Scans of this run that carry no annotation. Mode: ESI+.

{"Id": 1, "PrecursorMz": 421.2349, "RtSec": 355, "mzs": [421.2354, 419.1942, 405.0748, 385.2647, 350.8953, 326.9562, 321.1465, 221.0568, 133.0586, 120.0802], "intensities": [100, 3, 3, 3, 2, 2, 14, 6, 3, 5]}

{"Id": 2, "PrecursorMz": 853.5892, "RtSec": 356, "mzs": [853.5861, 825.0690, 770.0374, 706.9351, 454.2908, 451.1562, 436.2062, 199.1047, 184.0735, 117.0904], "intensities": [100, 5, 4, 4, 5, 4, 6, 4, 5, 5]}

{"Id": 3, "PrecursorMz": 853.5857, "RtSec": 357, "mzs": [853.5903, 805.4775, 742.0251, 556.6715, 474.1342, 454.2941, 421.2314, 402.1509, 371.9258, 184.0772], "intensities": [100, 5, 6, 6, 5, 8, 12, 5, 5, 17]}

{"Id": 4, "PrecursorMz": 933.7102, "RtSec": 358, "mzs": [637.4636, 636.4650, 635.4583, 373.2255, 356.2186, 355.2174, 338.2075, 337.2063, 319.1911, 243.0946], "intensities": [11, 38, 98, 17, 24, 100, 12, 58, 15, 5]}

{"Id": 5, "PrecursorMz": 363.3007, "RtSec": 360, "mzs": [363.3004, 361.2539, 343.2187, 320.7160, 320.1838, 300.9234, 244.0833, 239.1313, 179.0539, 134.0322], "intensities": [100, 7, 9, 5, 4, 6, 4, 5, 4, 4]}

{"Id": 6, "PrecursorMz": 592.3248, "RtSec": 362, "mzs": [592.3194, 467.2360, 466.2357, 343.1710, 304.1687, 303.1715, 302.1608, 301.1574, 299.1412, 180.1034], "intensities": [6, 5, 15, 18, 8, 46, 32, 100, 14, 34]}

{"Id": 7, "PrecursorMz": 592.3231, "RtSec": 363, "mzs": [592.3284, 466.2346, 343.1655, 304.1766, 303.1711, 302.1608, 301.1562, 299.1397, 273.1629, 180.1039], "intensities": [7, 13, 12, 8, 43, 33, 100, 16, 8, 30]}

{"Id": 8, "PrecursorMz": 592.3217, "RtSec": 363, "mzs": [592.3183, 466.2374, 343.1677, 304.1743, 303.1731, 302.1601, 301.1573, 299.1434, 227.1238, 180.1028], "intensities": [6, 6, 8, 4, 24, 17, 100, 11, 4, 27]}

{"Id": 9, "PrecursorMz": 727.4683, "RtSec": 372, "mzs": [727.4617, 698.8138, 674.0422, 641.3436, 608.1790, 440.5395, 392.1137, 337.1148, 215.0939, 157.0716], "intensities": [100, 5, 4, 8, 5, 5, 4, 6, 5, 4]}

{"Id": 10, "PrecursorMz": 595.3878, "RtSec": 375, "mzs": [595.3845, 593.3223, 592.3227, 344.1742, 304.1720, 303.1707, 302.1617, 301.1596, 181.1044, 180.1033], "intensities": [100, 3, 7, 3, 3, 6, 11, 5, 7, 6]}

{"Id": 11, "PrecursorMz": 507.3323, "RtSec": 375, "mzs": [507.3303, 428.2567, 385.1895, 369.3517, 281.9224, 195.0033, 191.7747, 191.1798, 142.0284, 121.1001], "intensities": [100, 5, 4, 14, 6, 4, 3, 3, 12, 3]}

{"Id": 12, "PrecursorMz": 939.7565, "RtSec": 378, "mzs": [641.4964, 640.4941, 639.4904, 375.2448, 358.2386, 357.2339, 345.2407, 340.2269, 339.2238, 321.2127], "intensities": [10, 41, 100, 21, 9, 48, 16, 9, 45, 9]}

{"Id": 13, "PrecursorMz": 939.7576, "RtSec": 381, "mzs": [641.4963, 640.4935, 639.4908, 375.2447, 358.2378, 357.2343, 345.2398, 340.2266, 339.2235, 321.2127], "intensities": [8, 37, 100, 22, 10, 46, 15, 7, 48, 10]}

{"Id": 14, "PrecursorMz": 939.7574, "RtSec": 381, "mzs": [641.4952, 640.4948, 639.4907, 375.2451, 358.2364, 357.2339, 345.2401, 340.2263, 339.2232, 321.2130], "intensities": [10, 40, 100, 14, 4, 32, 8, 6, 29, 7]}

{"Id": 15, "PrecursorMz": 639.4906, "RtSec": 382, "mzs": [639.4906, 376.2466, 375.2446, 358.2382, 357.2343, 340.2265, 339.2238, 337.1103, 322.2221, 321.2126], "intensities": [87, 10, 39, 23, 93, 21, 100, 5, 5, 19]}

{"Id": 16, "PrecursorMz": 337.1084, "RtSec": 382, "mzs": [337.1078, 321.2177, 272.1317, 229.0617, 220.0932, 205.1917, 193.9466, 153.9961, 125.0820, 118.9209], "intensities": [100, 3, 3, 3, 3, 3, 3, 2, 3, 2]}

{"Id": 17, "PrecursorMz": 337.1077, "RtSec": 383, "mzs": [337.1075, 335.2187, 317.1808, 298.2128, 296.1610, 287.1720, 279.0696, 261.1290, 214.1044, 191.1506], "intensities": [100, 2, 2, 2, 2, 2, 2, 2, 2, 2]}

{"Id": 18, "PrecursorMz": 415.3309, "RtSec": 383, "mzs": [415.3322, 397.2932, 375.2339, 373.2404, 357.2370, 340.2351, 339.2245, 315.0720, 244.1227, 159.0466], "intensities": [100, 13, 16, 10, 18, 11, 32, 11, 10, 10]}

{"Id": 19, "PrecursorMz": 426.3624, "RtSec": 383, "mzs": [426.3668, 424.3471, 424.2789, 408.2637, 375.2450, 358.2395, 357.2336, 339.2209, 126.0917, 85.0292], "intensities": [100, 30, 11, 12, 37, 15, 78, 47, 12, 31]}

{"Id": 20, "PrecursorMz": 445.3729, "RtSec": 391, "mzs": [443.3406, 443.2988, 430.3401, 427.3684, 207.1082, 166.0919, 165.0914, 165.0559, 121.1001, 120.0814], "intensities": [50, 7, 9, 13, 7, 12, 100, 6, 10, 15]}

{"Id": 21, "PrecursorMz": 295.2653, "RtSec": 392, "mzs": [295.2658, 277.1071, 266.2269, 243.1401, 236.1723, 215.1529, 203.1811, 173.1419, 144.1055, 123.0829], "intensities": [100, 9, 9, 10, 10, 12, 11, 10, 13, 15]}

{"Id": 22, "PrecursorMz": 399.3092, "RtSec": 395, "mzs": [399.3145, 383.3275, 365.9995, 348.4134, 310.2940, 299.1945, 213.0147, 172.1168, 133.1045, 85.0276], "intensities": [100, 4, 5, 5, 6, 4, 4, 5, 4, 4]}

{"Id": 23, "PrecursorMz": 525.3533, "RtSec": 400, "mzs": [525.3529, 522.3625, 459.2610, 447.3182, 341.3073, 260.0537, 184.0768, 164.0750, 149.1315, 80.9516], "intensities": [100, 11, 10, 11, 30, 16, 30, 10, 9, 12]}

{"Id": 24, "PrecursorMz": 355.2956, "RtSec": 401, "mzs": [344.1246, 338.3364, 331.3031, 329.2952, 316.0930, 255.1105, 199.0259, 90.9739, 81.0677, 75.0200], "intensities": [79, 56, 100, 67, 58, 81, 58, 58, 65, 91]}

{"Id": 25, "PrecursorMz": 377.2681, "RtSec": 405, "mzs": [377.2689, 375.3322, 359.3450, 359.2958, 332.1454, 331.2370, 317.1790, 199.1737, 195.1270, 149.1315], "intensities": [100, 4, 7, 5, 5, 4, 4, 4, 8, 4]}

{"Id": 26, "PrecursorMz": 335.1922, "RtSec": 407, "mzs": [333.1521, 289.1628, 253.0630, 225.0497, 197.1197, 179.0194, 164.0743, 157.0165, 151.1007, 149.0106], "intensities": [100, 19, 25, 37, 19, 16, 18, 18, 19, 24]}

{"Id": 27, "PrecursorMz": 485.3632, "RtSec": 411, "mzs": [485.3621, 483.3680, 482.3543, 482.3336, 482.2596, 426.1983, 257.2534, 163.1069, 162.1129, 140.0768], "intensities": [100, 10, 16, 16, 10, 14, 10, 11, 19, 13]}

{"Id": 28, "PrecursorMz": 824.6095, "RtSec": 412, "mzs": [806.6200, 789.5923, 788.5843, 433.3144, 432.3153, 415.3073, 414.3023, 357.2793, 229.1959, 137.0987], "intensities": [18, 62, 64, 26, 87, 38, 100, 91, 18, 17]}

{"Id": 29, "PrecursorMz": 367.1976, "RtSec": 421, "mzs": [367.1959, 365.3198, 365.1386, 326.8442, 291.1829, 195.0977, 185.1332, 135.0792, 132.1057, 122.9990], "intensities": [100, 6, 9, 6, 8, 6, 6, 9, 13, 6]}

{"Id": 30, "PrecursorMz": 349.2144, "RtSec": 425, "mzs": [349.2103, 347.2079, 335.3647, 333.7265, 229.0723, 199.1533, 167.1457, 150.1167, 149.0213, 95.0857], "intensities": [100, 5, 8, 8, 5, 6, 7, 9, 5, 10]}

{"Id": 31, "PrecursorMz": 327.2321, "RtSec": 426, "mzs": [327.2299, 314.1613, 269.1924, 234.1000, 219.1464, 211.0957, 195.1425, 187.1133, 186.9847, 167.1113], "intensities": [100, 5, 5, 5, 5, 5, 5, 7, 5, 7]}

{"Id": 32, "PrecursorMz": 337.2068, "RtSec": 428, "mzs": [337.2057, 335.1988, 255.0720, 237.0257, 197.0378, 189.0064, 182.0187, 181.0251, 169.0063, 119.0834], "intensities": [100, 53, 52, 52, 50, 89, 45, 45, 58, 64]}

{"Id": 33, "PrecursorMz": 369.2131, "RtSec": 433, "mzs": [369.2170, 325.2778, 310.1888, 276.1707, 255.2091, 207.0725, 145.1019, 122.0254, 117.0646, 104.0739], "intensities": [100, 31, 28, 31, 30, 29, 32, 27, 33, 54]}

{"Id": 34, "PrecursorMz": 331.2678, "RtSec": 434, "mzs": [331.2649, 229.1553, 175.1473, 149.1336, 149.0610, 147.1154, 145.1003, 133.1036, 121.0996, 109.1031], "intensities": [100, 6, 10, 7, 7, 8, 8, 10, 9, 10]}

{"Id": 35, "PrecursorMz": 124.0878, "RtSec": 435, "mzs": [124.0882, 120.9763], "intensities": [100, 3]}

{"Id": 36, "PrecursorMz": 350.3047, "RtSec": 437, "mzs": [350.3072, 325.2055, 303.2320, 276.2183, 261.2416, 256.2626, 184.0755, 125.0003, 121.0894, 110.1053], "intensities": [100, 5, 6, 5, 6, 5, 8, 7, 5, 5]}

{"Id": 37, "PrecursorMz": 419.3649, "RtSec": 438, "mzs": [419.3645, 417.2599, 400.6994, 357.2117, 347.0998, 337.2115, 256.0686, 251.0697, 200.1056, 81.0702], "intensities": [100, 7, 8, 8, 7, 6, 6, 6, 7, 6]}

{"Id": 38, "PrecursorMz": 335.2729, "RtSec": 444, "mzs": [335.2750, 333.3322, 317.3089, 317.2405, 265.2448, 204.1404, 204.1061, 196.1422, 195.1406, 93.0555], "intensities": [100, 23, 27, 26, 24, 34, 30, 63, 38, 36]}

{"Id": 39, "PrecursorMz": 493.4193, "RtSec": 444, "mzs": [339.2947, 337.2804, 336.7859, 336.2805, 335.2749, 334.2686, 224.1564, 196.1451, 187.1370, 184.0765], "intensities": [16, 18, 72, 100, 65, 28, 21, 14, 13, 24]}

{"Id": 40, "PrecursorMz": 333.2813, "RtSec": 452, "mzs": [333.2851, 314.1538, 205.1992, 191.1842, 171.1191, 121.1000, 107.0853, 95.0858, 93.0687, 81.0667], "intensities": [100, 20, 16, 24, 16, 21, 26, 16, 18, 15]}

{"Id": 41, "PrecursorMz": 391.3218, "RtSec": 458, "mzs": [391.3214, 389.3049, 389.2178, 374.1160, 367.7002, 355.2708, 345.2076, 338.9216, 335.2280, 305.2509], "intensities": [100, 37, 4, 4, 6, 5, 5, 5, 4, 4]}

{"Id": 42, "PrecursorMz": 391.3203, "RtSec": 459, "mzs": [391.3209, 389.3057, 389.2857, 348.1394, 293.1379, 263.9027, 233.2163, 231.0974, 200.2366, 149.1329], "intensities": [100, 11, 9, 3, 4, 4, 5, 3, 4, 5]}

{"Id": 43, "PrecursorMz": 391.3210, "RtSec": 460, "mzs": [391.3228, 389.2884, 389.2526, 372.2147, 343.1585, 307.0928, 245.2257, 175.0070, 121.0151, 89.0592], "intensities": [100, 8, 13, 8, 7, 12, 10, 8, 9, 7]}

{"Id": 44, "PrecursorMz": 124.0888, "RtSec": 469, "mzs": [124.0867, 116.9706, 115.9655, 99.9265, 83.0556], "intensities": [100, 4, 16, 3, 4]}

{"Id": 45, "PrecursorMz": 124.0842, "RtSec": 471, "mzs": [124.0874, 118.9781, 107.0618, 102.9408], "intensities": [100, 2, 5, 3]}

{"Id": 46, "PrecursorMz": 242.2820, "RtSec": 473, "mzs": [242.2836, 219.9761, 202.9060, 201.1859, 184.8924, 151.0385], "intensities": [100, 6, 9, 8, 10, 6]}

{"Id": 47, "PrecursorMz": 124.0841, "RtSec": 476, "mzs": [124.0868, 116.9714, 107.0608, 84.0706], "intensities": [100, 4, 4, 5]}

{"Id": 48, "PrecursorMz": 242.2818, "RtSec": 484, "mzs": [242.2814, 202.8995, 188.8808, 185.8930, 175.0489, 138.0654, 94.0644, 80.9472], "intensities": [100, 5, 6, 6, 13, 6, 5, 8]}

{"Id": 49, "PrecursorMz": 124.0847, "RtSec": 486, "mzs": [124.0868, 83.0677, 74.9834], "intensities": [100, 3, 2]}

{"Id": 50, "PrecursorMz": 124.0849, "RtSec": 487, "mzs": [124.0882, 115.9601, 108.0445, 83.0627], "intensities": [100, 3, 3, 3]}

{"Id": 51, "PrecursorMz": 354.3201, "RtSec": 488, "mzs": [354.3213, 349.3042, 332.3065, 331.3025, 313.2962, 147.0814, 131.0908, 95.0161, 85.0529, 77.0046], "intensities": [39, 19, 29, 100, 21, 17, 11, 17, 14, 25]}

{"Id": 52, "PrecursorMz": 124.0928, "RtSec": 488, "mzs": [115.9637, 101.9503], "intensities": [100, 54]}

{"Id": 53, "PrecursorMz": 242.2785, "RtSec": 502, "mzs": [238.8765, 182.0229, 116.9725], "intensities": [52, 61, 100]}

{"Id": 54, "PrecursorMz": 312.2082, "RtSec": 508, "mzs": [295.1919, 294.1888, 276.1816, 266.1922, 165.0320, 164.0581, 152.0538, 150.0386, 138.0381, 136.0195], "intensities": [20, 100, 8, 21, 5, 5, 6, 15, 11, 7]}

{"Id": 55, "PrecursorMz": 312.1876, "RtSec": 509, "mzs": [295.1934, 294.1902, 276.1783, 266.1896, 164.0533, 152.0536, 150.0402, 138.0381, 126.0383, 112.0199], "intensities": [16, 100, 10, 21, 11, 14, 26, 26, 10, 11]}

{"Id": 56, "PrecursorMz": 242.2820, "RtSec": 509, "mzs": [213.1195, 202.1155, 200.0658, 183.1824, 162.9011, 157.0517, 123.1138, 119.9572, 118.9652], "intensities": [62, 52, 80, 100, 52, 65, 62, 77, 60]}

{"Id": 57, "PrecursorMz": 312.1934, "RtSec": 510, "mzs": [295.1982, 294.1880, 276.1810, 267.1996, 266.1956, 164.0534, 152.0553, 150.0402, 138.0361, 124.0194], "intensities": [27, 100, 14, 14, 11, 7, 13, 6, 22, 8]}

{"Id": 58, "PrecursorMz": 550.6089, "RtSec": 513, "mzs": [547.3926, 402.7217, 382.8725, 339.3230, 324.3038, 298.3485, 282.8972, 184.8876, 81.0203, 80.9466], "intensities": [23, 33, 26, 26, 23, 100, 33, 32, 45, 24]}

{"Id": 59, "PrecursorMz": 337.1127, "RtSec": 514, "mzs": [335.2260, 326.9067, 276.9620, 256.1293, 165.1514, 135.0033, 125.0961, 100.0270, 85.0980, 83.0830], "intensities": [54, 87, 43, 50, 43, 46, 48, 100, 57, 48]}

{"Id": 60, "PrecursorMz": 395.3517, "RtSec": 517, "mzs": [395.3526, 393.7250, 393.2968, 328.0060, 226.9560, 226.8946, 184.9027, 158.9639, 149.1322, 125.0004], "intensities": [100, 3, 2, 2, 3, 2, 2, 2, 3, 3]}

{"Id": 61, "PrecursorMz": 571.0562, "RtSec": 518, "mzs": [571.0506, 553.5370, 552.5365, 538.7261, 534.5357, 285.2386, 281.2986, 270.2805, 210.8379, 142.0514], "intensities": [100, 12, 19, 10, 9, 7, 7, 7, 10, 7]}

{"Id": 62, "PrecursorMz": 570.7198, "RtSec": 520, "mzs": [570.7159, 568.5574, 568.3997, 534.5428, 505.4489, 504.4398, 344.2881, 282.3028, 200.1363, 184.8904], "intensities": [84, 14, 7, 8, 12, 100, 7, 8, 8, 11]}

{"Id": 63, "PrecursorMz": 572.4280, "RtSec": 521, "mzs": [570.7219, 570.4011, 569.3823, 536.4951, 505.4397, 504.4349, 265.2781, 215.1486, 184.9016, 82.9473], "intensities": [100, 11, 11, 12, 67, 87, 11, 10, 10, 10]}

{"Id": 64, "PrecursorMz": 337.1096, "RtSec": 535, "mzs": [337.1055, 329.9641, 322.2300, 320.3361, 298.1431, 273.9637, 266.2910, 149.1336, 93.0669, 79.0548], "intensities": [100, 1, 2, 1, 2, 1, 1, 2, 1, 2]}

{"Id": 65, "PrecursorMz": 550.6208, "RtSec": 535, "mzs": [548.9810, 548.3635, 547.3881, 540.1993, 414.9742, 386.1198, 338.2234, 299.3588, 298.3490, 208.8565], "intensities": [17, 18, 16, 18, 17, 16, 17, 17, 100, 19]}

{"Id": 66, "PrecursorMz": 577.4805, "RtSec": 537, "mzs": [577.4786, 575.4122, 574.3525, 341.3195, 289.1570, 264.2725, 250.8915, 213.0564, 184.8987, 124.0114], "intensities": [100, 19, 9, 14, 9, 14, 9, 15, 10, 18]}

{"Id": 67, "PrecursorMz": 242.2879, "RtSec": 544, "mzs": [242.2840, 238.8828, 200.0879, 185.8894, 184.8884, 184.0725, 175.0372], "intensities": [100, 6, 8, 6, 7, 6, 13]}

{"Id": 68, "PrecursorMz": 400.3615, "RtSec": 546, "mzs": [400.3589, 378.0114, 355.9804, 284.8120, 283.2636, 190.9733, 184.8916, 176.0720, 97.0270, 90.9797], "intensities": [100, 13, 13, 24, 12, 10, 21, 10, 16, 13]}

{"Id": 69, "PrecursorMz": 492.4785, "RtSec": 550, "mzs": [492.4852, 489.3617, 475.4698, 474.4756, 282.2769, 265.2688, 264.2704, 252.2710, 236.2398, 158.9656], "intensities": [67, 8, 9, 16, 13, 21, 100, 19, 23, 9]}

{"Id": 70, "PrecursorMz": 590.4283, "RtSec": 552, "mzs": [588.5524, 587.5468, 587.4695, 569.5052, 533.4787, 532.4709, 343.1621, 263.2594, 180.1050, 80.9475], "intensities": [43, 100, 8, 10, 14, 60, 10, 16, 8, 21]}

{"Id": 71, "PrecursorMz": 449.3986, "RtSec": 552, "mzs": [449.3976, 447.2946, 378.1458, 346.2825, 345.7673, 342.7795, 302.1717, 247.1641, 242.9330, 171.1202], "intensities": [100, 15, 6, 6, 5, 7, 6, 5, 5, 5]}

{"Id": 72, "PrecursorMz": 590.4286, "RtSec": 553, "mzs": [588.5526, 588.3935, 587.5480, 533.4675, 532.4712, 310.3098, 264.2682, 263.2572, 218.9240, 80.9460], "intensities": [42, 18, 100, 41, 44, 15, 14, 13, 10, 22]}

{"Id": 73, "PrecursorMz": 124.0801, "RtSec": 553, "mzs": [107.0615, 101.9451, 97.0745, 83.0588], "intensities": [76, 49, 53, 100]}

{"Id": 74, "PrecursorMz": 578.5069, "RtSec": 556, "mzs": [578.5131, 576.4149, 576.3669, 575.4107, 454.9845, 438.7816, 413.0525, 354.9743, 282.2766, 140.0672], "intensities": [100, 8, 4, 18, 4, 4, 4, 4, 3, 3]}

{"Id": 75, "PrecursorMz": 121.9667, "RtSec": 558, "mzs": [122.1312, 122.0996, 121.9664], "intensities": [9, 30, 100]}

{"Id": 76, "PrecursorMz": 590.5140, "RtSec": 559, "mzs": [590.5079, 588.5588, 587.5475, 495.9092, 478.7584, 301.1577, 284.8100, 253.1065, 216.9164, 184.8896], "intensities": [98, 25, 100, 7, 7, 7, 17, 8, 8, 15]}

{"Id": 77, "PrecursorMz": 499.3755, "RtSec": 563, "mzs": [499.3783, 497.8018, 496.3238, 303.9839, 274.1950, 273.1787, 273.1306, 209.7563, 200.9803, 158.9661], "intensities": [79, 9, 14, 9, 12, 100, 8, 14, 8, 10]}

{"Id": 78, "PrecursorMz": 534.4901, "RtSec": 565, "mzs": [534.4845, 532.3959, 531.3800, 518.4902, 299.3067, 282.2778, 264.2654, 195.2331, 158.9599, 90.9745], "intensities": [100, 12, 15, 8, 8, 10, 9, 6, 6, 7]}

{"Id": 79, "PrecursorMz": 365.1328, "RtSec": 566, "mzs": [365.1357, 363.2440, 282.1281, 226.9499, 189.1680, 184.8878, 172.1312, 158.9627, 110.0990, 90.9782], "intensities": [100, 9, 11, 20, 15, 12, 8, 26, 12, 36]}

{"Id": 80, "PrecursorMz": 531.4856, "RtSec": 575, "mzs": [531.4844, 529.2761, 492.5160, 397.8049, 397.0136, 228.9651, 226.9506, 191.0270, 158.9657, 90.9767], "intensities": [100, 2, 2, 3, 3, 2, 29, 3, 8, 9]}

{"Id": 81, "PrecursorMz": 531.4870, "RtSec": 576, "mzs": [531.4855, 529.4067, 452.2860, 270.2814, 236.9055, 226.9543, 184.2054, 175.1053, 158.9652, 90.9762], "intensities": [100, 2, 2, 3, 2, 22, 2, 2, 3, 7]}

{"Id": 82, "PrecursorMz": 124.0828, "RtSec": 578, "mzs": [116.9757, 107.0583, 83.0614, 78.8712], "intensities": [64, 87, 100, 73]}

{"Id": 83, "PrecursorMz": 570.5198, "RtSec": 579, "mzs": [570.5257, 568.5712, 553.5349, 344.2865, 326.2709, 300.2935, 282.2845, 265.2801, 264.2697, 200.9570], "intensities": [73, 40, 18, 17, 54, 24, 33, 23, 100, 22]}

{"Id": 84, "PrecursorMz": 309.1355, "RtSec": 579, "mzs": [309.1313, 307.2585, 307.2316, 286.0058, 252.1314, 241.0299, 186.9992, 170.0981, 158.9651, 90.9743], "intensities": [100, 9, 7, 7, 6, 7, 7, 6, 7, 15]}

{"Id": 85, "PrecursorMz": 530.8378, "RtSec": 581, "mzs": [527.5750, 416.2863, 396.9128, 392.8848, 362.9300, 226.9525, 200.9502, 184.8899, 158.9644, 90.9771], "intensities": [5, 6, 6, 7, 7, 100, 5, 8, 25, 20]}

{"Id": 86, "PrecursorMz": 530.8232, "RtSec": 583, "mzs": [527.4048, 362.9174, 319.2222, 228.9555, 226.9521, 220.1014, 158.9636, 150.9868, 91.9841, 90.9754], "intensities": [8, 11, 6, 7, 100, 7, 10, 7, 7, 19]}

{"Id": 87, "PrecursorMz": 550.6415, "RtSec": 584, "mzs": [548.9818, 548.4803, 534.5223, 434.8860, 431.2947, 299.3571, 298.3491, 291.2400, 270.2818, 216.9277], "intensities": [15, 17, 49, 15, 15, 21, 100, 16, 17, 26]}

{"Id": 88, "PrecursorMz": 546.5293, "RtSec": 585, "mzs": [543.3450, 513.2821, 368.1707, 298.3523, 283.2794, 282.2884, 265.2697, 264.2701, 252.2665, 203.0291], "intensities": [51, 34, 28, 55, 27, 37, 90, 100, 28, 30]}

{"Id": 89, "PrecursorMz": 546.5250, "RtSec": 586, "mzs": [546.5181, 528.5123, 298.3454, 296.3365, 283.2863, 282.2786, 265.2820, 264.2687, 264.2396, 252.2637], "intensities": [59, 13, 20, 9, 12, 23, 11, 100, 14, 14]}

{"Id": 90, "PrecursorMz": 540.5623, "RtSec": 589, "mzs": [538.5355, 522.5253, 521.5098, 520.5135, 503.5053, 502.5005, 336.9258, 282.2774, 265.2766, 264.2691], "intensities": [8, 25, 37, 41, 14, 9, 9, 21, 9, 100]}

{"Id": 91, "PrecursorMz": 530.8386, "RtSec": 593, "mzs": [362.9365, 326.8870, 294.9496, 227.9551, 226.9515, 194.9672, 191.0238, 184.8954, 158.9634, 90.9763], "intensities": [6, 7, 6, 8, 100, 7, 6, 8, 18, 47]}

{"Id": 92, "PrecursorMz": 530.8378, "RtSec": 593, "mzs": [467.0023, 366.8493, 362.9260, 295.8960, 226.9538, 191.9068, 158.9667, 132.9782, 123.9409, 90.9765], "intensities": [6, 7, 11, 6, 100, 6, 24, 5, 6, 22]}

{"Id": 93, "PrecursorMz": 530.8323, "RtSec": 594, "mzs": [464.0090, 461.0126, 275.1203, 274.9229, 226.9518, 194.0072, 191.9049, 158.9634, 124.1254, 90.9758], "intensities": [5, 4, 7, 4, 100, 5, 4, 37, 5, 19]}

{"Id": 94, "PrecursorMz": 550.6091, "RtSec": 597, "mzs": [548.6298, 534.5232, 298.3450, 296.3335, 264.2695, 216.9246, 158.9649, 90.9803, 82.9509, 80.9483], "intensities": [31, 35, 100, 20, 73, 23, 20, 24, 24, 41]}

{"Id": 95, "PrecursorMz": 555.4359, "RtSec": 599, "mzs": [555.4330, 553.3471, 552.6432, 534.5190, 328.2334, 278.2787, 273.1791, 226.9508, 216.9256, 90.9762], "intensities": [100, 25, 30, 16, 16, 16, 21, 16, 18, 13]}

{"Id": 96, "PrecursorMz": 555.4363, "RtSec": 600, "mzs": [555.4366, 553.6541, 553.3572, 552.6418, 534.5392, 328.2294, 327.2285, 273.1790, 216.9267, 133.9771], "intensities": [100, 7, 7, 18, 6, 11, 22, 26, 6, 5]}

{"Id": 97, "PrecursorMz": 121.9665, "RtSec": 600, "mzs": [121.9670, 108.9488], "intensities": [100, 4]}

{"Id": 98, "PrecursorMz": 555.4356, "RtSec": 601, "mzs": [555.4373, 553.8528, 553.3607, 552.6395, 551.6317, 328.2305, 327.2296, 273.1828, 216.9189, 90.9747], "intensities": [100, 17, 23, 35, 11, 17, 34, 22, 11, 11]}

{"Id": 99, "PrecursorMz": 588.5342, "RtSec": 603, "mzs": [586.4868, 585.5353, 585.4826, 585.3646, 452.9330, 352.9023, 251.0898, 170.0190, 121.0983, 90.9750], "intensities": [41, 28, 100, 40, 20, 21, 20, 23, 20, 94]}

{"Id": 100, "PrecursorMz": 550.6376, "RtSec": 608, "mzs": [550.6303, 547.3621, 532.6597, 480.9875, 348.9924, 300.3594, 299.3495, 298.3460, 284.2992, 266.1128], "intensities": [100, 1, 1, 2, 1, 2, 3, 11, 1, 1]}

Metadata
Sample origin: Homo sapiens
MS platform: impact
Clinical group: healthy
Time: day 18
Material: feces
Method: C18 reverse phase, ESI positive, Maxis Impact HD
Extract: ethanol-water (9:1)
Data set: Malawi Legume Study
